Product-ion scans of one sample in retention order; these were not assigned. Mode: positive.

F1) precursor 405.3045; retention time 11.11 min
  95.088 / 1
  113.003 / 2
  123.084 / 4
  129.023 / 1
  135.082 / 1
  150.068 / 2
  151.078 / 100
  152.081 / 12
  165.065 / 1
  169.029 / 4
  173.097 / 2
  174.105 / 1
  175.115 / 2
  177.092 / 4
  191.110 / 11
  192.111 / 1
  205.125 / 4
  219.139 / 1
  387.301 / 2

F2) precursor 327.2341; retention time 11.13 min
  105.071 / 10
  107.095 / 10
  116.984 / 10
  121.109 / 14
  122.977 / 9
  135.118 / 14
  157.109 / 10
  161.080 / 10
  169.164 / 11
  172.913 / 10
  186.063 / 13
  190.079 / 10
  191.190 / 12
  211.107 / 11
  211.162 / 10
  251.134 / 11
  255.144 / 10
  267.157 / 11
  276.283 / 10
  290.276 / 11
  325.217 / 13
  327.236 / 100

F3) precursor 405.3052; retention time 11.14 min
  113.003 / 5
  123.084 / 6
  135.123 / 2
  139.008 / 2
  149.097 / 2
  150.070 / 3
  151.078 / 100
  152.082 / 11
  161.098 / 2
  169.028 / 7
  173.099 / 2
  175.110 / 2
  177.095 / 5
  178.098 / 2
  189.130 / 2
  191.110 / 15
  192.113 / 3
  205.126 / 4
  387.298 / 2
  387.365 / 2
  388.302 / 2
  403.289 / 2

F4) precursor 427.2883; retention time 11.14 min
  109.106 / 15
  110.109 / 14
  111.124 / 13
  113.002 / 45
  120.085 / 15
  121.104 / 24
  151.078 / 27
  164.127 / 14
  166.130 / 13
  169.029 / 55
  187.041 / 16
  189.164 / 19
  239.232 / 17
  257.244 / 18
  282.152 / 17
  313.278 / 100
  314.231 / 13
  314.281 / 24
  365.203 / 36
  411.240 / 13
  425.226 / 20
  427.291 / 16

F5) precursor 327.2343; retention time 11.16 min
  93.075 / 9
  95.087 / 24
  105.072 / 9
  114.089 / 10
  117.986 / 9
  119.088 / 14
  133.101 / 9
  135.121 / 10
  149.134 / 12
  162.012 / 9
  166.994 / 10
  175.924 / 9
  187.152 / 15
  221.100 / 9
  283.178 / 13
  289.263 / 10
  289.298 / 9
  308.007 / 10
  311.187 / 9
  325.219 / 19
  325.712 / 9
  327.236 / 100

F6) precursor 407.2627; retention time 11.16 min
  100.076 / 2
  108.062 / 3
  113.002 / 15
  119.087 / 4
  123.084 / 5
  135.087 / 2
  135.122 / 4
  151.078 / 100
  152.082 / 22
  153.079 / 6
  159.083 / 3
  161.135 / 3
  169.028 / 11
  171.035 / 4
  175.057 / 2
  177.092 / 7
  185.010 / 3
  189.132 / 3
  191.111 / 18
  192.118 / 5
  205.126 / 5
  217.125 / 3

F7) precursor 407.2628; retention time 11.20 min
  111.046 / 2
  113.003 / 9
  113.025 / 2
  114.008 / 3
  123.063 / 2
  123.085 / 9
  137.133 / 4
  150.066 / 4
  151.078 / 100
  152.082 / 11
  161.134 / 2
  165.090 / 3
  169.029 / 9
  174.105 / 2
  177.094 / 7
  189.126 / 3
  191.110 / 20
  192.117 / 3
  201.172 / 2
  205.124 / 3
  257.994 / 2
  282.153 / 2

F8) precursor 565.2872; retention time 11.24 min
  95.091 / 5
  121.102 / 4
  131.050 / 4
  140.064 / 6
  147.115 / 4
  165.096 / 7
  172.017 / 4
  195.060 / 4
  201.001 / 5
  270.697 / 4
  271.207 / 4
  285.194 / 4
  301.148 / 4
  304.261 / 5
  315.133 / 4
  317.179 / 5
  339.296 / 4
  341.188 / 9
  411.353 / 6
  497.351 / 5
  506.271 / 10
  565.287 / 100

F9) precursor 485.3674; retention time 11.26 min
  91.060 / 5
  116.893 / 4
  147.128 / 6
  149.062 / 5
  155.013 / 6
  166.096 / 6
  169.024 / 8
  189.090 / 4
  217.192 / 7
  227.118 / 5
  243.789 / 5
  247.134 / 4
  258.051 / 5
  272.184 / 4
  300.670 / 5
  321.284 / 6
  327.166 / 4
  328.202 / 4
  482.315 / 5
  483.336 / 4
  483.359 / 5
  485.367 / 100

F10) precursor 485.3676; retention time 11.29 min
  95.093 / 4
  98.988 / 8
  130.080 / 5
  147.118 / 5
  177.131 / 5
  181.124 / 5
  193.121 / 4
  209.050 / 5
  213.171 / 5
  215.182 / 5
  262.979 / 4
  267.219 / 4
  288.157 / 5
  303.174 / 5
  312.128 / 4
  337.274 / 7
  347.203 / 5
  359.145 / 5
  451.295 / 5
  483.357 / 6
  483.388 / 8
  485.369 / 100

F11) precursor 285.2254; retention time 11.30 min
  103.063 / 13
  105.071 / 14
  135.082 / 17
  135.120 / 18
  141.027 / 14
  153.131 / 13
  165.168 / 14
  177.127 / 17
  177.197 / 17
  185.142 / 20
  201.063 / 25
  201.129 / 18
  208.105 / 24
  209.111 / 18
  213.134 / 14
  223.131 / 31
  224.133 / 22
  229.207 / 18
  232.127 / 21
  253.139 / 21
  268.221 / 16
  285.225 / 100

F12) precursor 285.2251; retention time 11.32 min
  107.088 / 30
  131.042 / 14
  131.086 / 14
  133.101 / 24
  135.120 / 31
  143.083 / 17
  147.120 / 22
  156.092 / 16
  161.098 / 14
  178.138 / 17
  187.146 / 13
  198.109 / 16
  201.092 / 24
  215.106 / 14
  217.117 / 15
  217.166 / 17
  223.129 / 28
  232.132 / 20
  253.137 / 18
  267.173 / 17
  268.302 / 18
  285.225 / 100

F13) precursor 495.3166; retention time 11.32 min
  98.987 / 44
  107.081 / 12
  109.101 / 11
  123.052 / 13
  135.125 / 19
  155.014 / 100
  156.014 / 15
  158.050 / 11
  173.029 / 13
  210.071 / 11
  219.061 / 11
  235.100 / 12
  265.270 / 11
  276.157 / 11
  285.017 / 11
  285.176 / 12
  303.186 / 16
  331.234 / 12
  351.244 / 12
  357.243 / 14
  463.237 / 12
  478.243 / 11

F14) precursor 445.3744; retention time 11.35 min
  121.102 / 9
  123.048 / 20
  136.079 / 13
  137.097 / 10
  139.112 / 8
  145.109 / 9
  149.100 / 13
  150.100 / 8
  163.082 / 14
  165.094 / 100
  166.097 / 16
  177.100 / 14
  182.087 / 10
  189.093 / 13
  195.146 / 8
  203.108 / 19
  217.122 / 10
  275.190 / 8
  313.279 / 20
  314.283 / 9
  357.287 / 9
  363.096 / 8

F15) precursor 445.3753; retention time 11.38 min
  136.079 / 11
  137.097 / 7
  149.100 / 11
  149.138 / 11
  161.100 / 9
  165.057 / 11
  165.094 / 100
  165.124 / 7
  166.095 / 21
  177.098 / 7
  179.109 / 7
  182.084 / 7
  189.120 / 7
  191.111 / 7
  201.127 / 9
  203.112 / 7
  233.117 / 7
  273.150 / 12
  293.281 / 9
  319.156 / 10
  357.283 / 7
  443.339 / 8

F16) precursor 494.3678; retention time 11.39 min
  98.989 / 7
  109.106 / 6
  123.125 / 7
  155.012 / 43
  171.116 / 8
  173.024 / 6
  198.053 / 10
  229.048 / 7
  322.351 / 100
  323.356 / 51
  324.365 / 14
  340.366 / 33
  341.366 / 15
  367.804 / 6
  420.326 / 15
  421.328 / 8
  453.268 / 12
  463.232 / 7
  464.234 / 6
  476.348 / 11
  477.345 / 7
  494.365 / 13

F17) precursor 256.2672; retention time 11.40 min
  97.072 / 9
  98.108 / 12
  102.093 / 10
  115.965 / 15
  117.076 / 10
  117.962 / 10
  124.978 / 9
  130.966 / 10
  134.096 / 10
  139.124 / 10
  144.136 / 9
  146.971 / 10
  155.895 / 9
  161.105 / 11
  181.105 / 9
  188.026 / 10
  196.930 / 12
  207.899 / 11
  209.881 / 10
  210.938 / 10
  225.881 / 12
  256.266 / 100

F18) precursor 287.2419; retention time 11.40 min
  95.085 / 14
  107.086 / 19
  121.072 / 14
  121.103 / 25
  123.082 / 14
  131.087 / 30
  135.045 / 14
  136.128 / 16
  145.103 / 17
  159.081 / 20
  179.147 / 14
  187.115 / 15
  201.058 / 14
  203.180 / 14
  211.153 / 14
  217.192 / 15
  227.181 / 18
  231.170 / 20
  269.235 / 19
  284.249 / 17
  285.226 / 100
  287.240 / 60

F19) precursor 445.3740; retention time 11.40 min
  119.050 / 7
  120.054 / 7
  136.078 / 21
  137.081 / 8
  137.142 / 7
  149.104 / 12
  151.074 / 7
  165.061 / 12
  165.094 / 100
  166.096 / 15
  177.093 / 8
  189.093 / 7
  189.123 / 9
  191.110 / 7
  201.128 / 14
  205.123 / 7
  229.170 / 8
  231.145 / 14
  293.297 / 7
  329.216 / 11
  357.275 / 7
  443.351 / 10

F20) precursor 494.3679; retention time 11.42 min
  93.072 / 5
  98.987 / 17
  119.024 / 5
  129.973 / 5
  155.013 / 30
  156.964 / 7
  185.015 / 5
  221.943 / 5
  229.053 / 8
  261.222 / 5
  319.140 / 7
  322.351 / 100
  323.355 / 27
  340.365 / 32
  341.363 / 9
  357.295 / 6
  421.340 / 7
  453.268 / 5
  476.353 / 10
  479.361 / 5
  491.310 / 5
  494.366 / 21

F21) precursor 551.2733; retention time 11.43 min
  123.116 / 15
  142.033 / 11
  145.054 / 10
  171.152 / 10
  175.146 / 14
  181.857 / 10
  184.080 / 14
  201.170 / 12
  232.068 / 12
  250.832 / 10
  282.201 / 10
  294.321 / 11
  339.283 / 13
  369.342 / 23
  383.136 / 10
  451.267 / 10
  461.243 / 16
  463.226 / 10
  509.257 / 25
  523.268 / 16
  549.253 / 10
  551.272 / 100

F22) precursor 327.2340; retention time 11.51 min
  95.084 / 10
  98.974 / 10
  107.090 / 19
  115.962 / 11
  139.079 / 13
  140.093 / 11
  140.998 / 10
  147.118 / 11
  149.072 / 12
  152.116 / 10
  153.138 / 11
  155.013 / 12
  157.066 / 11
  171.119 / 10
  176.993 / 10
  210.893 / 14
  216.165 / 11
  230.197 / 10
  233.224 / 10
  263.902 / 11
  268.162 / 10
  327.234 / 100

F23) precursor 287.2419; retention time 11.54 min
  121.104 / 27
  131.088 / 21
  132.093 / 19
  135.123 / 23
  137.132 / 26
  143.090 / 19
  145.101 / 22
  147.117 / 37
  149.099 / 18
  159.119 / 25
  161.096 / 27
  161.136 / 38
  163.150 / 21
  169.107 / 23
  175.151 / 21
  201.176 / 18
  204.148 / 21
  213.168 / 26
  242.174 / 17
  269.226 / 29
  285.223 / 26
  287.242 / 100

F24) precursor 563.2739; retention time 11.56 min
  91.055 / 1
  160.964 / 2
  168.108 / 1
  181.142 / 1
  208.860 / 1
  254.097 / 1
  293.178 / 1
  343.176 / 2
  357.282 / 1
  460.257 / 1
  489.240 / 3
  490.245 / 3
  492.257 / 2
  503.253 / 3
  504.260 / 8
  504.316 / 1
  505.264 / 3
  519.705 / 2
  545.276 / 3
  561.063 / 2
  561.404 / 5
  563.274 / 100

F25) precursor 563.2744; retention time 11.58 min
  119.087 / 2
  125.125 / 2
  165.100 / 2
  204.192 / 2
  273.195 / 2
  281.901 / 2
  311.193 / 2
  321.244 / 2
  322.879 / 2
  355.106 / 2
  443.123 / 2
  449.270 / 2
  489.250 / 2
  490.246 / 2
  503.243 / 2
  504.261 / 7
  505.262 / 4
  517.260 / 2
  525.425 / 2
  548.257 / 2
  561.432 / 4
  563.271 / 100

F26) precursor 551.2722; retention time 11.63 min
  421.214 / 2
  423.262 / 6
  424.265 / 2
  435.223 / 6
  450.242 / 5
  451.255 / 4
  452.253 / 2
  463.214 / 5
  464.232 / 3
  477.234 / 2
  478.245 / 3
  479.242 / 2
  494.238 / 2
  495.280 / 8
  496.289 / 6
  497.299 / 2
  509.256 / 2
  523.275 / 31
  524.279 / 12
  533.273 / 2
  549.256 / 2
  551.272 / 100

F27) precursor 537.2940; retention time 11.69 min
  104.108 / 2
  123.116 / 2
  142.028 / 2
  184.080 / 2
  422.255 / 2
  435.262 / 3
  436.263 / 2
  437.277 / 9
  438.281 / 3
  449.243 / 3
  450.246 / 2
  463.258 / 3
  494.271 / 2
  508.256 / 3
  509.298 / 37
  509.396 / 1
  510.299 / 14
  511.307 / 5
  521.265 / 3
  522.269 / 5
  523.270 / 2
  537.294 / 100

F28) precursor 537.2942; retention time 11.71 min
  407.229 / 1
  421.241 / 2
  422.251 / 4
  423.255 / 1
  435.262 / 2
  436.271 / 3
  437.276 / 9
  438.279 / 3
  449.241 / 3
  450.280 / 1
  463.257 / 3
  464.258 / 1
  493.231 / 1
  494.279 / 1
  508.251 / 4
  509.300 / 41
  510.300 / 12
  511.305 / 3
  521.263 / 3
  522.268 / 7
  523.273 / 2
  537.294 / 100

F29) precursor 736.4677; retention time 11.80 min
  120.080 / 4
  142.031 / 5
  144.013 / 7
  162.024 / 21
  165.092 / 42
  166.096 / 6
  179.052 / 72
  180.055 / 8
  227.102 / 4
  233.061 / 14
  239.088 / 4
  245.060 / 11
  261.032 / 5
  277.098 / 4
  308.096 / 100
  309.102 / 8
  310.097 / 4
  349.210 / 5
  351.020 / 4
  408.350 / 7
  409.314 / 4
  489.144 / 4

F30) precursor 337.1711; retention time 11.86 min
  131.000 / 41
  139.007 / 27
  142.999 / 38
  144.998 / 45
  151.008 / 38
  156.983 / 50
  157.001 / 37
  164.997 / 29
  165.023 / 54
  167.038 / 56
  170.997 / 89
  172.994 / 42
  174.993 / 100
  177.024 / 38
  184.989 / 47
  185.012 / 88
  189.007 / 91
  191.037 / 35
  199.003 / 61
  201.003 / 39
  203.023 / 39
  213.009 / 30

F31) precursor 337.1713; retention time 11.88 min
  131.003 / 52
  139.007 / 51
  140.992 / 37
  148.991 / 35
  153.000 / 31
  153.024 / 39
  153.994 / 33
  155.001 / 44
  157.019 / 32
  164.997 / 41
  165.019 / 48
  169.014 / 38
  170.998 / 100
  172.993 / 36
  174.994 / 88
  179.041 / 42
  182.996 / 43
  184.990 / 40
  185.014 / 99
  189.007 / 96
  199.004 / 47
  201.002 / 31

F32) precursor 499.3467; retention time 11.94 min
  98.981 / 16
  137.062 / 12
  149.131 / 26
  155.013 / 22
  157.024 / 11
  157.101 / 10
  167.073 / 11
  173.027 / 12
  184.105 / 10
  187.024 / 10
  226.165 / 11
  235.106 / 11
  247.207 / 10
  280.983 / 11
  308.020 / 11
  323.011 / 10
  335.203 / 10
  337.080 / 10
  418.100 / 12
  497.325 / 14
  497.368 / 14
  499.349 / 100

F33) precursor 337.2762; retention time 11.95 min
  140.988 / 58
  153.022 / 41
  154.999 / 41
  156.981 / 28
  157.018 / 31
  159.015 / 32
  164.999 / 49
  165.027 / 36
  167.002 / 28
  170.997 / 61
  174.992 / 100
  181.055 / 32
  183.035 / 29
  184.988 / 50
  185.015 / 56
  189.007 / 51
  197.011 / 61
  199.001 / 77
  199.027 / 37
  203.033 / 52
  239.059 / 29
  337.274 / 59

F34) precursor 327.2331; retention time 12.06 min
  109.104 / 9
  123.116 / 9
  131.087 / 8
  136.118 / 11
  141.140 / 10
  143.009 / 9
  153.138 / 8
  155.020 / 8
  164.081 / 8
  164.999 / 8
  201.122 / 8
  201.164 / 10
  210.142 / 12
  223.129 / 11
  233.902 / 8
  234.905 / 9
  235.903 / 8
  254.157 / 10
  263.899 / 8
  272.157 / 8
  309.218 / 8
  327.234 / 100

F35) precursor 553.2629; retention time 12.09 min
  105.074 / 7
  105.115 / 7
  119.086 / 11
  133.080 / 7
  141.000 / 7
  145.101 / 8
  179.153 / 7
  184.078 / 13
  196.127 / 13
  209.041 / 8
  265.181 / 12
  313.288 / 11
  337.290 / 7
  351.198 / 8
  391.251 / 8
  393.728 / 8
  401.318 / 7
  405.278 / 8
  419.184 / 10
  435.357 / 8
  455.358 / 8
  553.262 / 100

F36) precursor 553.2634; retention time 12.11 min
  131.082 / 6
  132.105 / 6
  133.101 / 8
  147.124 / 6
  149.098 / 6
  155.015 / 9
  191.929 / 6
  201.156 / 7
  239.109 / 6
  253.036 / 6
  285.254 / 7
  292.212 / 6
  327.233 / 6
  337.282 / 13
  354.072 / 6
  387.036 / 5
  419.190 / 7
  452.380 / 5
  455.367 / 6
  551.265 / 10
  551.387 / 7
  553.262 / 100

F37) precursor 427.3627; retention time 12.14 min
  93.075 / 10
  109.103 / 12
  110.108 / 10
  133.100 / 13
  137.098 / 10
  147.119 / 10
  149.099 / 18
  149.133 / 16
  159.121 / 14
  163.114 / 14
  165.092 / 100
  166.097 / 10
  175.112 / 14
  175.152 / 13
  177.166 / 11
  187.149 / 15
  189.166 / 13
  191.109 / 12
  201.167 / 15
  215.184 / 28
  219.142 / 13
  409.347 / 12

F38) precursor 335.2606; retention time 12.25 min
  123.123 / 9
  131.000 / 17
  134.971 / 9
  143.006 / 11
  147.002 / 9
  153.026 / 16
  167.039 / 11
  170.995 / 27
  174.991 / 19
  185.016 / 22
  185.046 / 10
  189.006 / 17
  198.998 / 11
  209.017 / 15
  211.034 / 11
  217.057 / 10
  265.075 / 9
  267.090 / 11
  272.886 / 11
  290.895 / 9
  333.280 / 9
  335.259 / 100

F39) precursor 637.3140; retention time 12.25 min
  147.120 / 10
  161.136 / 3
  163.018 / 3
  239.049 / 7
  283.114 / 4
  295.115 / 4
  321.247 / 3
  327.235 / 9
  335.262 / 5
  337.028 / 41
  338.031 / 4
  393.092 / 33
  394.094 / 4
  469.122 / 9
  470.132 / 3
  525.187 / 39
  526.189 / 11
  581.252 / 100
  581.336 / 3
  582.255 / 39
  583.256 / 9
  637.313 / 34

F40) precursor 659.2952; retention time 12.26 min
  129.073 / 2
  151.949 / 2
  211.133 / 2
  235.206 / 2
  248.159 / 2
  326.996 / 2
  329.156 / 2
  335.262 / 10
  336.264 / 3
  345.216 / 3
  349.290 / 3
  350.267 / 3
  351.225 / 3
  391.169 / 3
  394.096 / 3
  527.181 / 3
  563.452 / 2
  581.253 / 3
  583.256 / 4
  584.251 / 6
  639.307 / 4
  659.297 / 100

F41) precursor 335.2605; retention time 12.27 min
  74.001 / 7
  131.003 / 13
  131.031 / 6
  135.055 / 7
  149.023 / 6
  151.120 / 6
  167.030 / 6
  170.993 / 8
  174.996 / 6
  177.027 / 6
  181.056 / 8
  190.179 / 6
  238.133 / 6
  242.091 / 6
  246.044 / 6
  251.963 / 7
  252.821 / 6
  254.249 / 6
  267.099 / 6
  311.887 / 6
  333.279 / 8
  335.258 / 100

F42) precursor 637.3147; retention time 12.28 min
  147.119 / 12
  148.123 / 2
  151.017 / 2
  163.018 / 3
  239.049 / 6
  260.995 / 2
  295.113 / 4
  327.233 / 3
  335.259 / 5
  337.028 / 39
  338.032 / 5
  393.091 / 44
  394.095 / 8
  469.124 / 11
  470.125 / 3
  525.187 / 43
  526.189 / 11
  527.194 / 2
  581.251 / 100
  582.253 / 35
  583.256 / 10
  637.313 / 29

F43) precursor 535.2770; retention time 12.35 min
  165.095 / 2
  247.163 / 2
  282.950 / 2
  288.953 / 2
  306.958 / 2
  311.225 / 2
  312.171 / 2
  341.973 / 2
  377.074 / 2
  431.113 / 2
  447.222 / 2
  461.243 / 2
  462.247 / 2
  463.298 / 4
  467.126 / 2
  476.265 / 6
  477.269 / 3
  491.202 / 2
  506.231 / 3
  507.280 / 3
  521.260 / 2
  535.276 / 100

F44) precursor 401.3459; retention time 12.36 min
  95.088 / 2
  109.068 / 5
  121.066 / 3
  137.062 / 100
  138.065 / 14
  149.065 / 2
  149.096 / 3
  151.078 / 6
  153.071 / 2
  159.030 / 2
  159.083 / 2
  163.077 / 13
  165.089 / 2
  176.989 / 2
  177.093 / 38
  178.099 / 4
  178.985 / 3
  191.110 / 13
  192.111 / 2
  193.116 / 2
  209.225 / 2
  337.167 / 2

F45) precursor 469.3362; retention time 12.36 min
  109.104 / 8
  154.976 / 9
  154.992 / 8
  162.027 / 9
  169.034 / 9
  182.045 / 9
  187.040 / 100
  188.047 / 15
  188.072 / 37
  201.027 / 9
  207.042 / 9
  219.925 / 8
  237.158 / 8
  281.283 / 10
  313.071 / 9
  331.159 / 9
  336.182 / 9
  341.179 / 9
  356.722 / 8
  408.206 / 9
  424.255 / 9
  469.340 / 39

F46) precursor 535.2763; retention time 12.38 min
  118.969 / 2
  165.090 / 2
  247.170 / 2
  255.934 / 2
  268.945 / 2
  272.940 / 2
  282.963 / 3
  311.220 / 4
  314.992 / 2
  325.007 / 2
  377.073 / 2
  395.084 / 2
  431.106 / 3
  435.258 / 2
  447.226 / 2
  448.252 / 2
  463.292 / 2
  476.262 / 5
  477.262 / 3
  492.258 / 2
  507.278 / 3
  535.277 / 100

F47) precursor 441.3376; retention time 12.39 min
  107.087 / 24
  123.117 / 20
  130.977 / 16
  137.102 / 12
  137.153 / 13
  150.146 / 13
  158.037 / 39
  183.047 / 13
  184.890 / 16
  189.164 / 23
  191.182 / 16
  202.999 / 13
  204.126 / 13
  205.124 / 20
  219.178 / 18
  305.289 / 34
  315.166 / 14
  316.170 / 18
  317.170 / 13
  327.042 / 13
  334.184 / 23
  441.335 / 100

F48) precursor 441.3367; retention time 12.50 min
  100.959 / 22
  105.076 / 23
  121.112 / 23
  139.085 / 22
  139.121 / 22
  145.106 / 31
  147.117 / 23
  158.034 / 48
  164.131 / 29
  165.099 / 22
  201.169 / 29
  207.174 / 31
  211.159 / 21
  213.083 / 22
  215.181 / 47
  247.236 / 33
  252.151 / 25
  314.218 / 22
  325.204 / 23
  362.996 / 23
  424.389 / 24
  441.342 / 100

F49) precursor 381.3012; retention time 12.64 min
  131.003 / 32
  143.002 / 47
  153.020 / 23
  155.003 / 30
  156.980 / 31
  157.020 / 31
  167.038 / 26
  170.997 / 80
  172.994 / 35
  174.992 / 46
  181.055 / 35
  184.988 / 40
  185.012 / 100
  186.981 / 30
  187.008 / 36
  189.007 / 77
  191.003 / 36
  195.069 / 26
  199.003 / 36
  199.028 / 63
  201.024 / 26
  203.025 / 26

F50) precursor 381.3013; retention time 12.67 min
  131.003 / 41
  140.994 / 44
  143.003 / 59
  152.998 / 32
  153.023 / 59
  156.982 / 33
  167.039 / 52
  170.998 / 77
  172.992 / 36
  174.990 / 80
  176.986 / 43
  181.053 / 38
  184.988 / 35
  185.012 / 100
  187.008 / 52
  189.007 / 91
  191.003 / 27
  195.070 / 32
  199.004 / 76
  199.028 / 78
  203.023 / 48
  339.188 / 31

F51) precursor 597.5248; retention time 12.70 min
  115.089 / 100
  116.072 / 20
  135.083 / 13
  157.102 / 12
  165.092 / 14
  173.132 / 13
  221.152 / 20
  237.223 / 15
  319.278 / 13
  333.292 / 20
  337.287 / 33
  338.280 / 14
  351.301 / 22
  352.291 / 15
  355.298 / 12
  356.302 / 12
  369.314 / 26
  440.292 / 13
  577.541 / 13
  595.398 / 12
  595.554 / 24
  597.521 / 35

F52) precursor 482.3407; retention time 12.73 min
  163.990 / 13
  187.077 / 13
  244.963 / 14
  252.949 / 15
  268.939 / 14
  280.981 / 12
  292.989 / 12
  294.961 / 12
  307.993 / 14
  308.981 / 13
  309.976 / 12
  310.999 / 17
  314.995 / 13
  319.262 / 27
  320.266 / 17
  329.003 / 13
  333.015 / 13
  343.021 / 12
  352.030 / 15
  403.087 / 17
  480.319 / 13
  482.340 / 100

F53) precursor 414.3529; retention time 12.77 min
  123.084 / 3
  135.081 / 3
  145.103 / 2
  151.077 / 100
  151.110 / 3
  152.080 / 12
  159.117 / 3
  161.135 / 3
  163.078 / 3
  165.096 / 4
  177.094 / 8
  191.110 / 23
  192.109 / 6
  199.031 / 2
  199.145 / 4
  205.125 / 7
  217.125 / 4
  253.202 / 3
  255.211 / 6
  271.210 / 2
  273.226 / 4
  337.172 / 2

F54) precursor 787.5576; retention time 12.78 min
  91.066 / 3
  165.088 / 2
  175.138 / 2
  184.075 / 8
  235.175 / 2
  316.018 / 2
  329.155 / 2
  353.275 / 4
  391.322 / 2
  395.258 / 15
  407.337 / 3
  415.283 / 2
  416.304 / 3
  420.292 / 2
  451.314 / 2
  455.346 / 4
  479.258 / 3
  481.279 / 3
  605.121 / 2
  661.483 / 2
  785.547 / 3
  787.557 / 100

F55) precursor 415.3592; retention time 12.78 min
  123.082 / 7
  135.128 / 4
  145.101 / 3
  149.133 / 4
  151.078 / 100
  152.083 / 9
  159.120 / 7
  161.135 / 10
  162.140 / 4
  163.113 / 4
  165.094 / 3
  173.136 / 6
  177.094 / 14
  191.110 / 23
  192.111 / 3
  205.124 / 4
  253.194 / 4
  255.213 / 5
  272.212 / 3
  273.228 / 9
  312.262 / 3
  413.327 / 6

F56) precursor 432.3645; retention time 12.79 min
  95.094 / 5
  113.002 / 16
  123.083 / 4
  137.064 / 5
  137.102 / 4
  150.070 / 26
  151.078 / 100
  152.081 / 22
  163.154 / 4
  169.029 / 15
  175.075 / 5
  176.083 / 8
  177.093 / 13
  189.091 / 9
  191.109 / 21
  192.113 / 7
  205.127 / 6
  206.132 / 8
  240.155 / 5
  333.160 / 5
  414.353 / 63
  415.358 / 15

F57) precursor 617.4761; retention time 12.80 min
  109.104 / 12
  181.128 / 11
  197.136 / 8
  277.154 / 9
  288.905 / 8
  299.149 / 8
  311.160 / 11
  319.229 / 49
  321.243 / 23
  327.092 / 8
  336.174 / 12
  337.229 / 21
  339.294 / 8
  354.216 / 9
  359.139 / 8
  433.322 / 8
  540.011 / 9
  597.447 / 14
  599.468 / 10
  614.447 / 48
  615.464 / 100
  617.480 / 73

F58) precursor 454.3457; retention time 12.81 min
  83.063 / 11
  105.027 / 10
  109.104 / 15
  113.004 / 29
  133.105 / 10
  135.115 / 10
  147.116 / 13
  156.964 / 10
  169.028 / 17
  172.053 / 25
  199.024 / 10
  213.092 / 12
  255.232 / 10
  261.182 / 10
  305.288 / 27
  306.286 / 11
  334.046 / 11
  336.386 / 10
  341.309 / 20
  342.314 / 14
  417.266 / 10
  454.347 / 100

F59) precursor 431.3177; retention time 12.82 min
  95.085 / 5
  113.003 / 6
  135.083 / 9
  137.060 / 13
  150.070 / 16
  151.077 / 100
  152.080 / 8
  164.084 / 12
  165.091 / 10
  177.096 / 6
  187.015 / 6
  189.091 / 6
  189.124 / 6
  191.106 / 24
  192.113 / 7
  203.106 / 7
  231.151 / 11
  414.352 / 40
  415.358 / 15
  416.368 / 7
  429.355 / 5
  431.317 / 16

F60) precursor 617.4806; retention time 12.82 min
  109.107 / 11
  123.124 / 10
  171.119 / 15
  207.801 / 10
  271.202 / 10
  319.228 / 36
  320.228 / 12
  321.244 / 30
  322.249 / 11
  336.105 / 10
  337.238 / 15
  339.261 / 18
  353.974 / 11
  354.198 / 11
  411.153 / 11
  420.887 / 10
  490.376 / 10
  579.736 / 11
  614.460 / 21
  615.337 / 11
  615.463 / 86
  617.479 / 100

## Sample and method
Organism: Homo sapiens
Mass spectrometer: maXis
Study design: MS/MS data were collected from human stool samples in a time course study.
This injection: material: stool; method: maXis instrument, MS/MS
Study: Human Stool Study from Human Stool
Keywords: Human, Time Course, Stool
